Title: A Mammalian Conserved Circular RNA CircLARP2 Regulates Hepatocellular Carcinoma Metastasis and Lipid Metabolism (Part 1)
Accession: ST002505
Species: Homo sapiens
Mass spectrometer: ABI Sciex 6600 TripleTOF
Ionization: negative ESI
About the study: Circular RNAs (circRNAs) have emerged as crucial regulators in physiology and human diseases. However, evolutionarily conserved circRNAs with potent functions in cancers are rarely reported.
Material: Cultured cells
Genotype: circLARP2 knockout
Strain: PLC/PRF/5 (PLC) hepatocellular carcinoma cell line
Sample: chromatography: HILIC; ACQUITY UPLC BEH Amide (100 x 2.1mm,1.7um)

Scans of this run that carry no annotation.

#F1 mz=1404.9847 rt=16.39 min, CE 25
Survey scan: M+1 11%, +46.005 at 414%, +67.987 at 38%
78.958|0.852
120.090|0.163
129.925|0.177
152.995|0.988
253.219|1.000
254.222|0.762
255.226|0.455
281.249|0.729
282.253|0.392
283.255|0.198
352.024|0.168
389.213|0.409
390.216|0.283
605.773|0.204
673.476|0.232
674.488|0.228
951.711|0.188
1404.991|0.431

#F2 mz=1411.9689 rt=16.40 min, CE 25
78.958|0.555
152.996|1.000
253.218|0.992
267.234|0.705
279.234|0.890
281.250|0.574
290.784|0.075
293.254|0.077
389.212|0.289
403.228|0.157
407.223|0.141
415.226|0.375
417.243|0.084
433.237|0.093
532.222|0.069
657.453|0.100
669.454|0.097
671.471|0.118
683.471|0.117
685.486|0.089
697.487|0.107
1411.962|0.278

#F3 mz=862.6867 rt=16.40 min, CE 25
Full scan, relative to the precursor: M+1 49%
88.030|0.163
233.082|0.340
248.106|0.606
249.110|0.218
359.799|0.166
657.498|0.196
847.661|1.000
862.690|0.803

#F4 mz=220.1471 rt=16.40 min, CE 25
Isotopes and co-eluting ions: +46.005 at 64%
75.093|0.064
78.871|0.056
80.032|0.078
86.105|0.071
102.914|0.067
112.874|0.060
118.995|0.082
119.954|0.069
121.017|0.063
132.148|0.075
143.073|0.072
168.161|0.072
220.147|1.000

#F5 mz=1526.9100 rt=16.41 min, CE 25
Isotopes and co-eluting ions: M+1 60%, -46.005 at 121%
81.393|0.836
94.159|0.714
100.715|0.797
103.217|0.801
134.073|0.711
153.631|0.833
281.249|0.885
450.169|1.000

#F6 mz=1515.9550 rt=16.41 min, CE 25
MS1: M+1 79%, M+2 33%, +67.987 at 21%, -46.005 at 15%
152.995|0.272
253.218|0.763
266.718|0.133
279.233|0.781
281.249|1.000
301.953|0.273
389.212|0.160
415.227|0.234
417.246|0.200
745.384|0.161
829.443|0.301
968.936|0.156
1447.956|0.561

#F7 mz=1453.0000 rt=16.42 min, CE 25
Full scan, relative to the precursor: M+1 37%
78.958|0.455
152.996|0.647
153.902|0.051
154.000|0.078
174.222|0.049
248.949|0.046
253.219|0.084
254.222|0.097
279.234|1.000
280.236|0.343
281.249|0.643
282.253|0.195
363.393|0.044
414.254|0.050
415.227|0.347
416.231|0.121
417.240|0.113
433.239|0.134
697.487|0.211
698.486|0.259
920.039|0.047
1071.811|0.051
1452.987|0.156

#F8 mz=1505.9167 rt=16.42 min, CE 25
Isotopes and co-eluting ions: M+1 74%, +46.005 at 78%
116.118|0.473
126.190|0.512
197.791|0.471
201.934|0.412
253.218|0.991
281.252|1.000
896.531|0.563

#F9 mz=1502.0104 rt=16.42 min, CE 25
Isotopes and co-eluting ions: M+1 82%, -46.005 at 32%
78.958|0.420
128.669|0.213
152.996|0.553
154.467|0.225
174.861|0.226
206.437|0.197
273.042|0.248
279.234|0.482
281.250|1.000
309.398|0.274
337.974|0.237
371.658|0.219
419.282|0.224
596.865|0.240
629.785|0.226

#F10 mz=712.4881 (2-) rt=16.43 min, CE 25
134.852|0.112
135.718|0.111
152.995|0.160
165.847|0.107
193.249|0.105
253.218|0.385
279.234|0.472
281.249|1.000
1111.066|0.141

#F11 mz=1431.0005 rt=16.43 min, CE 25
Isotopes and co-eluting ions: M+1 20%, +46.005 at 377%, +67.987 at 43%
78.958|0.675
152.996|1.000
218.980|0.196
253.219|0.414
254.222|0.562
279.233|0.605
280.237|0.635
281.249|0.836
282.254|0.565
283.255|0.289
417.235|0.235
418.245|0.194
612.360|0.196
1372.486|0.216

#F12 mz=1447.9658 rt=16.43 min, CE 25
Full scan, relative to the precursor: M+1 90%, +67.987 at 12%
78.958|0.120
134.984|0.024
152.995|0.348
214.952|0.021
253.218|0.726
254.945|0.049
279.234|0.655
281.250|1.000
389.211|0.166
389.263|0.014
415.226|0.132
417.243|0.118
460.003|0.012
591.220|0.015
593.232|0.020
644.792|0.014
692.407|0.016
827.426|0.044
829.443|0.239
855.458|0.258
855.625|0.023
857.480|0.045
943.135|0.016
965.567|0.015
1145.772|0.014
1183.718|0.027
1447.966|0.578

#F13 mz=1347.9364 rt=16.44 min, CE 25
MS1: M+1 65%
78.958|0.474
82.020|0.091
88.909|0.111
96.968|0.095
152.995|0.686
227.202|0.568
253.218|0.771
255.234|1.000
281.250|0.432
301.956|0.150
363.194|0.247
389.212|0.181
391.227|0.223
615.835|0.104
645.452|0.218
1347.930|0.197

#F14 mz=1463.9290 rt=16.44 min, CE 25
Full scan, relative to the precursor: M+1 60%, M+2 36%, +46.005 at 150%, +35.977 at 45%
78.958|0.391
90.002|0.095
132.067|0.117
152.996|0.636
253.219|0.556
267.235|0.332
279.235|1.000
281.250|0.660
291.840|0.107
305.250|0.198
348.268|0.123
389.214|0.193
415.228|0.268
417.244|0.203
434.895|0.135
1463.947|0.324

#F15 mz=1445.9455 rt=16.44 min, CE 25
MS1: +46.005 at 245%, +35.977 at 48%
76.032|0.746
138.865|0.794
204.245|0.838
306.344|0.811
317.128|0.818
441.699|1.000
462.331|0.790
553.922|0.801
560.559|0.827
906.531|0.860

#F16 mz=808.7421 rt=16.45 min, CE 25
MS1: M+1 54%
75.944|0.682
90.071|0.709
137.167|0.774
217.817|1.000

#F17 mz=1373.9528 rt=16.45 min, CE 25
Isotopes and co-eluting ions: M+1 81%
78.958|0.425
96.969|0.055
152.995|0.702
227.202|0.261
253.218|1.000
254.222|0.033
255.234|0.461
279.234|0.067
281.250|0.652
363.195|0.091
381.209|0.031
389.211|0.356
391.226|0.160
407.222|0.136
409.237|0.055
415.223|0.019
417.243|0.146
435.255|0.039
617.423|0.022
643.440|0.064
645.452|0.194
671.469|0.179
673.487|0.073
699.487|0.031
701.483|0.020
727.496|0.029
781.450|0.031
1373.950|0.236

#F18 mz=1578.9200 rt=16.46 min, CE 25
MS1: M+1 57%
77.283|0.782
87.237|0.797
93.514|0.686
145.378|0.780
192.067|0.891
282.422|0.669
418.988|1.000
1503.514|0.857

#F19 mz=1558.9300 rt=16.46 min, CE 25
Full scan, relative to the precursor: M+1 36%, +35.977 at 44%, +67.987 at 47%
78.889|0.520
91.655|0.537
91.827|0.618
132.418|0.625
175.113|0.506
253.218|1.000
281.247|0.717
744.369|0.640
1287.588|0.708

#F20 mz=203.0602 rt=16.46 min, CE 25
114.938|0.136
118.966|0.107
160.893|0.109
161.013|1.000
203.060|0.293

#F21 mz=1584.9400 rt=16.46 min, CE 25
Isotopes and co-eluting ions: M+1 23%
147.378|0.551
160.260|0.545
190.038|0.654
253.218|0.737
281.250|0.870
323.374|0.595
329.745|0.618
341.099|0.570
1448.971|1.000

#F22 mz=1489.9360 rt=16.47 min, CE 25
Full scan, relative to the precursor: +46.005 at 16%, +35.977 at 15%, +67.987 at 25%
78.958|0.146
110.876|0.127
152.996|0.358
231.860|0.117
245.060|0.117
253.218|0.651
279.233|0.276
281.250|1.000
389.214|0.141
797.848|0.133
829.445|0.213
1020.389|0.149
1421.943|0.408

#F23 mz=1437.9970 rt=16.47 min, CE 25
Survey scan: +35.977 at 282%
78.958|0.458
81.892|0.135
120.148|0.121
152.996|1.000
253.219|0.762
267.233|0.609
279.234|0.847
281.250|0.828
305.249|0.157
389.210|0.229
403.229|0.166
415.228|0.281
417.243|0.261
481.799|0.122
763.585|0.129

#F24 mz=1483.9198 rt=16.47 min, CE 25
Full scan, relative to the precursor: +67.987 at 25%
301.948|1.000
319.040|0.618
436.997|0.825
449.294|0.604
891.408|0.998
1177.907|0.600

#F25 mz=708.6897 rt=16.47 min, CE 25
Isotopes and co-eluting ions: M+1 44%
76.366|0.887
389.704|1.000
665.063|0.992

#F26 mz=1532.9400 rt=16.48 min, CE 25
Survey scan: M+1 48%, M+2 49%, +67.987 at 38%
133.433|0.716
140.198|0.718
152.996|0.904
180.935|0.754
181.977|0.779
245.753|0.818
281.248|1.000
323.454|0.949
998.237|0.854
1492.111|0.893

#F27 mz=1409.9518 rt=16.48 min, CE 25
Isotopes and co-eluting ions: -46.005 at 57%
147.019|0.732
226.111|0.565
253.218|0.929
301.897|1.000
521.845|0.642
689.794|0.658
838.852|0.706
1000.526|0.670

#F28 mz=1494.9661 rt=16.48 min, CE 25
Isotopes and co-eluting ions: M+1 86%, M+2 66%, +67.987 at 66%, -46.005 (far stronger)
262.886|0.780
629.398|0.739
775.092|0.705
915.860|0.884
1096.335|1.000

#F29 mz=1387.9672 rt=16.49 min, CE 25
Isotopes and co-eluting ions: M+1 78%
78.958|0.521
84.915|0.042
96.969|0.067
152.996|0.692
156.028|0.049
227.202|0.092
230.004|0.054
241.218|0.184
253.218|1.000
254.220|0.056
267.233|0.157
269.250|0.317
281.249|0.737
338.254|0.056
377.209|0.063
389.212|0.296
405.243|0.145
407.222|0.146
417.243|0.193
659.467|0.153
671.465|0.151
687.486|0.060
1387.959|0.158

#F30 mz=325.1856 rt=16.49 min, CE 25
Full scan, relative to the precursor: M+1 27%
76.003|0.026
214.863|0.045
325.185|1.000

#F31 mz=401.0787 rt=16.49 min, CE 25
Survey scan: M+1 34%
108.148|0.180
313.101|0.532
331.110|1.000
357.090|0.772

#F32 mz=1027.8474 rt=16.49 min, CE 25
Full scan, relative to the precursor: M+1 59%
168.043|0.185
188.970|0.148
283.263|0.228
352.669|0.171
376.799|0.221
683.550|0.322
967.822|1.000

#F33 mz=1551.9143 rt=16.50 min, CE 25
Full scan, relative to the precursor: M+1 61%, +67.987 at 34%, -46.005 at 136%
81.903|0.777
103.929|0.793
116.432|0.770
122.774|0.817
257.503|0.898
295.804|0.905
525.097|0.828
1476.663|1.000

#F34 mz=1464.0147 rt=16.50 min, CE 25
78.958|0.302
128.064|0.126
150.904|0.119
152.995|0.631
253.218|0.558
267.234|0.265
279.232|0.551
281.249|1.000
305.249|0.135
327.258|0.104
389.211|0.218
417.245|0.155
495.585|0.111
548.727|0.116
684.317|0.128
874.129|0.169
1410.582|0.133

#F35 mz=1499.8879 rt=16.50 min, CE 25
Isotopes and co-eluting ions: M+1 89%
185.075|0.529
210.811|0.572
279.233|0.629
281.249|1.000
851.993|0.693
1353.677|0.595

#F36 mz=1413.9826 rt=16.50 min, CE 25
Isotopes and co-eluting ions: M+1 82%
78.958|0.456
96.969|0.101
128.107|0.024
152.995|0.796
253.218|1.000
261.131|0.026
267.234|0.570
269.250|0.070
279.234|0.146
281.250|0.880
282.253|0.034
295.266|0.064
301.903|0.065
389.211|0.372
403.226|0.238
407.223|0.131
415.231|0.039
417.243|0.187
421.239|0.075
435.255|0.061
489.702|0.032
657.451|0.042
671.470|0.230
685.486|0.239
699.496|0.037
995.256|0.030
1413.991|0.216

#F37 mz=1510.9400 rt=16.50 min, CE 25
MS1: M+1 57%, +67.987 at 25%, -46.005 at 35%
84.556|0.291
92.822|0.351
104.053|0.314
104.978|0.356
106.696|0.355
128.415|0.353
128.698|0.287
275.247|0.360
301.951|1.000
344.948|0.920
436.993|0.937
490.684|0.371
656.114|0.342
1391.770|0.412
1510.962|0.692

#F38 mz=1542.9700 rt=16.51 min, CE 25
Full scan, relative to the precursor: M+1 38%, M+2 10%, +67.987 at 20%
92.689|0.212
94.617|0.210
126.871|0.214
152.996|0.430
215.576|0.342
262.372|0.199
279.234|0.938
280.237|0.249
281.251|1.000
282.254|0.302
303.495|0.245
855.463|0.250
1474.974|0.826

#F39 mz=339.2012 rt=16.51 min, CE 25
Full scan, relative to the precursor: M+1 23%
78.043|0.036
87.863|0.037
101.956|0.036
104.131|0.041
339.201|1.000

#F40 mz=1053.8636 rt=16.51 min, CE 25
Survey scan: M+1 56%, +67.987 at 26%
168.043|0.304
214.147|0.410
214.167|0.384
312.164|0.248
540.970|0.258
594.667|0.240
755.233|0.304
993.837|1.000

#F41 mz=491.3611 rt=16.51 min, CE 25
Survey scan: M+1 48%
167.439|0.983
171.553|0.974
240.041|1.000

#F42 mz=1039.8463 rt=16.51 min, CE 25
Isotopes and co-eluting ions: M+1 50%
89.888|0.367
130.547|0.378
270.233|0.375
301.900|1.000
338.453|0.430

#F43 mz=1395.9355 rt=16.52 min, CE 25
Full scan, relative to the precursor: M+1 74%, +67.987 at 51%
152.996|0.416
227.203|0.264
253.217|1.000
255.236|0.234
281.251|0.669
327.074|0.249
419.005|0.225
479.990|0.235
803.424|0.315

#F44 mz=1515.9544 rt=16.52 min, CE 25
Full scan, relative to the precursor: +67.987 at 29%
78.958|0.113
86.871|0.103
152.996|0.270
157.246|0.084
161.731|0.084
205.063|0.093
253.219|0.498
279.232|0.629
281.250|1.000
415.230|0.142
417.242|0.152
829.442|0.259
855.457|0.195
930.054|0.121
1447.958|0.637

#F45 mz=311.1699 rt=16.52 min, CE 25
146.961|0.057
174.956|0.845
223.040|0.139
241.051|0.088
242.945|0.039
267.031|0.101
278.008|0.034
311.170|1.000

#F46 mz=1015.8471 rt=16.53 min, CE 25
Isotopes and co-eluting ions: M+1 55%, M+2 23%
143.172|0.162
248.273|0.167
283.266|0.641
378.880|0.193
671.555|0.507
955.820|1.000
1003.359|0.209

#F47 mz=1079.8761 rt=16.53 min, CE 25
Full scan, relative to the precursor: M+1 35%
88.045|0.476
95.951|0.370
128.907|0.442
299.083|0.475
301.952|1.000
340.140|0.434
1019.868|0.650

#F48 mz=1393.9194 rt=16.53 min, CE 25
196.901|0.840
253.218|0.899
301.951|1.000
400.430|0.790
409.760|0.712
478.222|0.771
587.044|0.862
809.746|0.786
1058.397|0.841

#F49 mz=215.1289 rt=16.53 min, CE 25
96.937|0.173
157.862|0.246
165.126|0.178
169.064|0.187
215.129|1.000

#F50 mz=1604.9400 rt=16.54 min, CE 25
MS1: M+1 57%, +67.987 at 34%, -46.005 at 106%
85.185|0.708
129.326|0.840
143.291|0.962
152.324|0.837
181.737|0.727
206.308|0.763
216.486|0.778
420.110|0.800
422.927|0.788
486.977|1.000

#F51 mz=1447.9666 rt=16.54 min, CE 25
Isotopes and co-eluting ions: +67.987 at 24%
78.958|0.109
152.995|0.394
205.059|0.020
253.218|0.699
253.247|0.037
254.945|0.052
255.234|0.037
279.234|0.695
281.250|1.000
310.975|0.032
389.212|0.153
415.228|0.174
417.241|0.140
593.234|0.024
827.427|0.049
829.447|0.229
855.457|0.199
857.474|0.046
1447.964|0.578
